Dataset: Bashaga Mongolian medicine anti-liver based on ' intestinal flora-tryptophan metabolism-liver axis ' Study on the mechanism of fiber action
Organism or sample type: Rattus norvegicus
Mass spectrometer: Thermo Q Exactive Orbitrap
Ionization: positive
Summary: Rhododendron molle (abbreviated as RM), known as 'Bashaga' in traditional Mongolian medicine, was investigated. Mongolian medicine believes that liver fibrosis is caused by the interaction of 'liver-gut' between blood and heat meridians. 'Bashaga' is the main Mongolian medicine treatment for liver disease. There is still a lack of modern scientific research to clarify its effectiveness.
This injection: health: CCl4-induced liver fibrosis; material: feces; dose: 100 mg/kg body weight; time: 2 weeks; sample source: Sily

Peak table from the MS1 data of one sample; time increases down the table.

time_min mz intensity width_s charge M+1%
5.87 380.3267 7.0e5 9 - -
5.87 488.3731 5.7e5 15 - -
5.87 434.3342 2.2e5 17 - -
5.91 281.2109 8.8e5 9 - -
5.91 240.2683 7.3e5 9 - -
5.91 401.3375 6.7e5 11 - -
5.91 248.1486 2.8e5 9 - -
5.91 343.2630 2.6e5 13 - -
5.91 505.3518 2.1e5 13 - -
5.91 136.0216 2.0e5 15 - -
5.91 245.1534 1.8e5 13 - -
5.91 398.3136 1.8e5 80 - -
5.95 558.3842 2.2e6 11 1 35
5.95 413.2659 1.7e6 9 1 26
5.95 431.2766 1.6e6 9 - -
5.95 327.2679 1.1e6 13 - -
5.95 470.2749 6.3e5 19 - -
5.95 388.3052 6.0e5 19 - -
5.95 519.3659 4.1e5 9 - -
5.95 171.9929 4.0e5 86 - -
5.95 541.3568 3.9e5 13 - -
5.95 423.2889 3.6e5 13 - -
5.95 563.3376 3.2e5 11 - -
5.95 746.4155 2.8e5 13 - -
5.95 339.2142 2.7e5 15 - -
5.95 309.2571 2.6e5 13 - -
5.95 274.2738 2.5e5 84 - -
5.95 467.2996 2.0e5 11 - -
5.95 249.1484 1.9e5 13 - -
5.98 437.3045 2.3e6 9 1 29
5.98 396.3104 1.9e6 9 - -
5.98 403.2952 1.6e6 9 1 29
5.98 443.2883 1.5e6 9 1 25
5.98 277.1796 1.3e6 11 - -
5.98 351.3367 1.0e6 9 - -
5.98 465.2997 5.4e5 9 - -
5.98 473.3624 5.0e5 19 - -
5.98 416.3366 4.2e5 9 - -
5.98 345.2785 4.0e5 6 - -
5.98 407.2789 3.8e5 15 - -
5.98 557.3402 3.1e5 11 - -
6.02 284.3309 1.2e6 19 1 26
6.02 256.1455 9.6e5 13 2 39
6.02 414.2972 5.8e5 9 - -
6.02 262.1436 5.5e5 9 - -
6.02 537.3400 4.0e5 15 - -
6.02 316.3205 3.9e5 17 - -
6.02 263.1641 2.4e5 30 - -
6.05 470.2958 2.3e6 13 1 20
6.05 369.3472 8.5e5 9 - -
6.05 356.2942 7.4e5 9 - -
6.05 475.2510 2.9e5 11 - -
6.09 439.3567 1.4e6 11 1 29
6.09 107.0859 8.3e5 15 - -
6.09 302.2871 7.6e5 11 - -
6.09 375.2791 6.6e5 15 - -
6.09 302.3221 6.4e5 11 - -
6.09 411.2502 5.5e5 9 - -
6.09 399.2122 5.4e5 15 - -
6.09 447.3092 4.3e5 32 - -
6.09 415.2112 3.7e5 9 - -
6.09 421.3451 3.3e5 52 - -
6.09 132.0808 3.3e5 22 - -
6.09 498.3255 3.2e5 20 - -
6.09 319.2264 3.2e5 28 - -
6.09 244.6376 3.0e5 9 - -
6.09 200.2273 3.0e5 28 - -
6.09 486.2295 2.5e5 13 - -
6.09 111.5411 2.4e5 43 - -
6.09 336.2378 2.0e5 9 - -
6.09 289.1796 1.7e5 15 - -
6.09 130.9665 1.7e5 24 - -
6.12 469.3309 2.0e6 15 1 42
6.12 337.2348 2.0e6 9 - -
6.12 315.2527 2.0e6 9 1 19
6.12 356.2790 1.4e6 6 - -
6.12 455.2769 7.3e5 22 1 31
6.12 261.2211 6.9e5 11 - -
6.12 451.3202 5.6e5 17 1 41
6.12 266.2839 4.6e5 11 - -
6.12 139.0179 4.4e5 175 - -
6.12 172.1695 4.4e5 11 - -
6.12 432.3193 3.6e5 20 - -
6.12 372.2613 3.1e5 19 - -
6.12 254.2842 3.1e5 9 - -
6.12 555.3367 1.8e5 9 - -
6.16 406.3426 1.3e6 9 - -
6.16 329.2472 1.2e6 11 - -
6.16 572.3634 1.1e6 13 1 32
6.16 385.2370 9.1e5 13 - -
6.16 156.1203 8.6e5 80 - -
6.16 122.5473 6.3e5 91 - -
6.16 347.2579 5.4e5 9 - -
6.16 281.2472 4.2e5 20 - -
6.16 577.3183 2.9e5 11 - -
6.20 243.2106 1.3e6 15 1 14
6.20 195.1380 6.4e5 15 - -
6.20 415.2829 5.2e5 13 - -
6.20 492.3528 4.8e5 13 - -
6.20 513.3185 3.8e5 17 - -
6.20 307.2626 1.8e5 13 - -
6.20 241.1949 1.8e5 15 - -
6.23 229.1950 7.3e5 15 - -
6.23 550.4460 5.0e5 9 - -
6.23 304.2996 4.8e5 9 - -
6.23 382.2433 4.3e5 17 - -
6.27 189.1637 2.2e6 11 1 14
6.27 415.3203 1.6e6 26 - -
6.27 317.2472 1.5e6 9 - -
6.27 441.3719 1.4e6 9 1 26
6.27 399.3256 1.4e6 20 1 27
6.27 426.4049 1.1e6 13 - -
6.27 423.3618 1.0e6 9 - -
6.27 484.2750 9.1e5 11 - -
6.27 203.1794 9.0e5 13 - -
6.27 311.6978 8.0e5 9 - -
6.27 149.1325 7.9e5 15 - -
6.27 256.2997 7.9e5 13 - -
6.27 285.2421 7.2e5 11 - -
6.27 405.3147 6.6e5 11 - -
6.27 231.1743 5.9e5 11 - -
6.27 442.3527 5.7e5 9 - -
6.27 293.2473 5.7e5 20 - -
6.27 248.1483 5.7e5 15 2 40
6.27 193.1587 5.2e5 15 - -
6.27 515.3352 5.2e5 11 - -
6.27 217.1951 5.0e5 13 - -
6.27 253.2161 4.0e5 9 - -
6.27 642.3687 3.6e5 26 - -
6.27 235.2055 3.5e5 9 - -
6.27 278.2193 2.8e5 17 - -
6.27 533.3452 2.7e5 30 - -
6.27 459.3825 2.4e5 13 - -
6.27 359.2580 2.2e5 20 - -
6.27 491.2984 2.1e5 19 - -
6.27 446.3341 2.1e5 32 - -
6.27 153.0910 1.8e5 26 - -
6.27 276.2039 1.8e5 17 - -
6.30 421.3079 2.2e6 17 1 25
6.30 311.2578 2.0e6 13 1 19
6.30 369.2610 1.9e6 13 1 17
6.30 475.3399 1.9e6 11 1 27
6.30 459.3476 1.7e6 13 1 32
6.30 466.3351 1.6e6 13 - -
6.30 135.1169 1.4e6 11 - -
6.30 321.2573 1.4e6 13 1 22
6.30 175.1482 1.3e6 15 - -
6.30 147.1168 1.2e6 15 - -
6.30 215.1794 1.2e6 15 - -
6.30 333.1669 1.1e6 9 - -
6.30 247.1692 1.1e6 11 - -
6.30 488.2458 1.0e6 9 1 33
6.30 299.2578 9.8e5 17 - -
6.30 255.1225 9.7e5 9 - -
6.30 524.3709 9.6e5 11 - -
6.30 209.1172 9.5e5 9 - -
6.30 411.3254 9.3e5 13 1 24
6.30 201.1637 9.1e5 15 - -
6.30 133.1013 9.0e5 15 - -
6.30 249.1847 8.9e5 13 - -
6.30 237.1121 8.8e5 9 - -
6.30 245.1535 8.3e5 9 - -
6.30 532.3680 8.3e5 11 - -
6.30 395.3308 8.2e5 9 - -
6.30 471.3102 8.1e5 13 1 25
6.30 209.1536 8.0e5 17 - -
6.30 429.3359 7.9e5 22 1 36
6.30 529.3499 7.6e5 22 - -
6.30 261.1848 7.3e5 17 - -
6.30 239.1429 7.2e5 15 2 43
6.30 489.3198 7.2e5 9 - -
6.30 839.5101 7.0e5 9 - -
6.30 531.2732 6.8e5 13 - -
6.30 219.1742 6.6e5 13 - -
6.30 121.1014 6.4e5 17 - -
6.30 199.1481 6.3e5 9 - -
6.30 481.3290 6.2e5 7 - -
6.30 377.3202 6.0e5 7 - -
6.30 529.2713 5.9e5 11 - -
6.30 497.3237 5.8e5 11 - -
6.30 293.1746 5.7e5 9 - -
6.30 449.3255 5.6e5 11 - -
6.30 263.2368 5.5e5 17 - -
6.30 393.3142 5.4e5 19 - -
6.30 207.1743 5.4e5 11 - -
6.30 265.1796 4.9e5 11 - -
6.30 329.2682 4.7e5 11 - -
6.30 163.1481 4.7e5 17 - -
6.30 191.1794 4.6e5 11 - -
6.30 410.2173 4.4e5 9 - -
6.30 237.1847 4.2e5 11 - -
6.30 716.3691 4.1e5 11 - -
6.30 413.3412 4.0e5 13 - -
6.30 347.2789 4.0e5 17 - -
6.30 327.3365 3.9e5 9 - -
6.30 313.2733 3.9e5 19 - -
6.30 397.3463 3.9e5 13 - -
6.30 110.5221 3.8e5 19 - -
6.30 531.3298 3.8e5 26 - -
6.30 219.1379 3.8e5 17 - -
6.30 243.1743 3.5e5 11 - -
6.30 528.2645 3.4e5 13 - -
6.30 535.3241 3.3e5 15 - -
6.30 263.2005 3.2e5 15 - -
6.30 533.2683 2.7e5 9 - -
6.30 435.3467 2.7e5 15 - -
6.30 517.3138 2.6e5 22 - -
6.30 301.2525 2.6e5 39 - -
6.30 543.3289 2.5e5 15 - -
6.30 498.3055 2.3e5 17 - -
6.30 239.1640 2.3e5 43 - -
6.30 563.3557 2.3e5 15 - -
6.30 171.1167 2.3e5 11 - -
6.30 461.3624 2.1e5 30 - -
6.30 447.2720 2.1e5 30 - -
6.30 561.3393 2.0e5 24 - -
6.30 191.1431 2.0e5 20 - -
6.30 179.1430 2.0e5 22 - -
6.30 499.3041 2.0e5 28 - -
6.30 185.1324 1.9e5 13 - -
6.30 155.9936 1.9e5 71 - -
6.34 266.2842 7.1e5 9 - -
6.34 435.3250 6.9e5 11 - -
6.34 401.2319 6.8e5 11 - -
6.34 205.1587 5.5e5 13 - -
6.34 207.1380 5.4e5 11 - -
6.34 296.2948 4.5e5 19 - -
6.34 441.2244 3.7e5 9 - -
6.34 467.3147 3.1e5 19 - -
6.34 398.3258 2.9e5 11 - -
6.34 233.1898 2.4e5 15 - -
6.34 533.3086 2.0e5 30 - -
6.38 328.3208 1.2e6 13 - -
6.38 335.2577 9.5e5 11 - -
6.38 403.2954 8.2e5 11 - -
6.38 344.3157 4.9e5 11 - -
6.38 200.2283 3.4e5 37 - -
6.38 519.3125 2.0e5 22 - -
6.38 369.2782 1.9e5 28 - -
6.41 272.2947 1.1e6 11 - -
6.41 387.1928 8.9e5 6 - -
6.41 361.2735 6.3e5 9 - -
6.41 325.2523 5.6e5 9 - -
6.41 307.2267 4.2e5 17 - -
6.41 528.3165 3.8e5 24 - -
6.41 379.3324 3.0e5 11 - -
6.41 386.3260 2.7e5 15 - -
6.41 365.2300 1.9e5 17 - -
6.45 337.2522 2.3e6 11 1 29
6.45 298.3102 1.6e6 11 - -
6.45 498.2433 1.4e6 9 - -
6.45 449.3350 8.7e5 11 - -
6.45 429.2398 5.7e5 9 - -
6.45 247.1403 4.5e5 9 - -
6.45 370.2950 4.4e5 11 - -
6.45 289.1796 2.9e5 22 - -
6.45 417.2998 2.2e5 22 - -
6.48 421.3175 2.3e6 11 - -
6.48 346.3313 1.6e6 11 - -
6.48 582.3419 1.3e6 11 1 29
6.48 454.2921 9.3e5 9 - -
6.48 575.4887 7.8e5 11 1 31
6.48 505.4107 6.0e5 11 - -
6.48 327.2680 5.1e5 15 - -
6.48 407.3018 5.0e5 9 - -
6.48 527.3840 4.9e5 9 - -
6.48 486.2296 4.4e5 9 - -
6.48 192.0653 4.2e5 13 - -
6.48 488.2298 4.0e5 9 - -
6.48 604.3241 3.3e5 26 - -
6.52 452.4206 1.8e6 13 1 24
6.52 323.2214 1.2e6 7 - -
6.52 427.3539 1.1e6 17 - -
6.52 162.0549 1.1e6 15 - -
6.52 146.0600 9.4e5 15 - -
6.52 208.0603 7.8e5 15 - -
6.52 616.4256 7.6e5 15 1 34
6.52 620.3189 4.9e5 15 - -
6.52 305.2108 4.0e5 9 - -
6.52 424.2508 3.7e5 15 - -
6.52 580.3262 2.9e5 15 - -
6.56 299.2579 1.4e6 9 - -
6.56 457.2543 4.3e5 15 - -
6.56 110.5221 3.9e5 24 - -
6.56 493.2924 2.5e5 15 - -
6.56 161.0960 2.2e5 24 - -
6.59 437.1931 1.3e6 9 1 27
6.59 337.2347 1.2e6 17 1 19
6.59 432.2379 9.0e5 9 - -
6.59 499.3392 8.7e5 15 1 51
6.59 460.2689 7.3e5 9 - -
6.59 165.0910 3.2e5 20 - -
6.59 401.3046 3.0e5 19 - -
6.59 533.2921 2.9e5 9 - -
6.59 479.2359 1.9e5 11 - -
6.63 424.3419 7.6e5 9 - -
6.63 268.2998 4.9e5 13 - -
6.63 181.1223 3.7e5 9 - -
6.63 323.2575 2.4e5 22 - -
6.66 371.2578 1.8e6 9 1 26
6.66 390.3211 1.5e6 13 1 23
6.66 389.2683 1.2e6 9 - -
6.66 411.2890 5.5e5 13 1 26
6.66 225.1848 4.2e5 11 - -
6.66 281.2950 3.2e5 13 - -
6.66 272.2404 2.5e5 9 - -
6.70 448.3244 1.3e6 17 - -
6.70 295.1902 9.0e5 9 - -
6.70 630.4050 7.5e5 13 1 27
6.70 301.2372 4.6e5 9 - -
6.70 488.3172 4.2e5 11 - -
6.70 184.0029 3.3e5 41 - -
6.70 251.2003 3.1e5 9 - -
6.70 242.2839 2.9e5 30 - -
6.70 269.2109 2.4e5 13 - -
6.70 403.2475 1.9e5 15 - -
6.74 219.1379 1.9e6 15 - -
6.74 297.2422 1.6e6 19 1 22
6.74 227.1792 7.3e5 13 - -
6.74 449.3264 6.8e5 11 - -
6.74 335.2191 5.8e5 24 - -
6.74 445.3041 5.0e5 13 1 38
6.74 345.2422 3.7e5 13 - -
6.74 599.3919 3.5e5 11 - -
6.74 774.4103 2.9e5 17 - -
6.74 171.1168 2.4e5 17 - -
6.74 112.5197 2.0e5 45 - -
6.74 385.3098 1.9e5 28 - -
6.74 154.0050 1.8e5 48 - -
6.77 111.0394 1.5e6 201 - -
6.77 542.3163 1.3e6 13 - -
6.77 405.3115 8.5e5 17 1 31
6.77 399.2892 8.0e5 13 - -
6.77 445.2773 6.8e5 11 - -
6.77 476.3730 6.7e5 9 - -
6.77 517.3502 5.8e5 41 - -
6.77 267.2316 2.7e5 9 - -
6.77 153.0110 2.5e5 78 - -
6.77 700.4105 2.5e5 24 - -
6.77 293.2473 2.2e5 22 - -
6.77 199.9878 2.1e5 84 - -
6.77 317.2101 1.7e5 19 - -
6.81 461.3632 1.9e6 11 1 32
6.81 300.2894 1.4e6 11 - -
6.81 427.3467 6.4e5 11 - -
6.81 356.3520 5.9e5 13 - -
6.81 231.1742 5.3e5 19 - -
6.81 358.3311 4.9e5 9 - -
6.81 225.1484 2.8e5 19 - -
6.81 427.2447 2.5e5 9 - -
6.84 374.2768 2.3e6 15 - -
6.84 173.1325 1.7e6 13 - -
6.84 187.1481 1.6e6 13 - -
6.84 395.3305 1.5e6 17 1 28
6.84 377.3200 1.5e6 11 1 34
6.84 251.1639 1.4e6 9 - -
6.84 201.1636 1.4e6 13 1 14
6.84 203.1794 1.3e6 11 1 22
6.84 135.0804 1.1e6 11 - -
6.84 665.4591 1.1e6 11 1 39
6.84 284.2945 1.0e6 13 - -
6.84 462.2583 7.0e5 26 - -
6.84 207.1379 6.7e5 15 - -
6.84 231.1378 6.5e5 9 - -
6.84 341.2473 6.1e5 15 - -
6.84 265.1797 5.9e5 9 - -
6.84 408.3112 5.7e5 9 - -
6.84 422.2654 5.5e5 13 1 32
6.84 359.2579 5.0e5 13 - -
6.84 259.1690 4.6e5 11 - -
6.84 100.5104 4.5e5 58 - -
6.84 185.1325 4.2e5 11 - -
6.84 207.1743 4.2e5 33 - -
6.84 199.1481 4.1e5 13 - -
6.84 231.2106 3.3e5 13 - -
6.84 205.1222 3.3e5 19 - -
6.84 205.1950 3.3e5 26 - -
6.84 245.1535 3.3e5 13 - -
6.84 315.2317 2.9e5 19 - -
6.84 597.3191 2.7e5 11 - -
6.84 273.1844 2.7e5 13 - -
6.84 357.1668 2.6e5 9 - -
6.84 547.2710 2.5e5 9 - -
6.84 157.1012 2.2e5 13 - -
6.84 491.2981 2.1e5 17 - -
6.84 517.3140 2.0e5 24 - -
6.84 524.3707 1.8e5 13 - -
6.84 307.2629 1.8e5 22 - -
6.88 495.3080 1.2e6 9 - -
6.88 471.3466 1.1e6 17 1 32
6.88 401.3416 1.1e6 15 1 36
6.88 105.0339 1.0e6 9 - -
6.88 409.3102 7.8e5 9 - -
6.88 471.3096 7.3e5 13 1 30
6.88 452.2766 7.3e5 15 - -
6.88 494.3237 7.2e5 11 1 37
6.88 463.3414 7.2e5 15 - -
6.88 449.2873 6.8e5 9 - -
6.88 235.1327 6.6e5 13 - -
6.88 327.2527 5.9e5 19 1 28
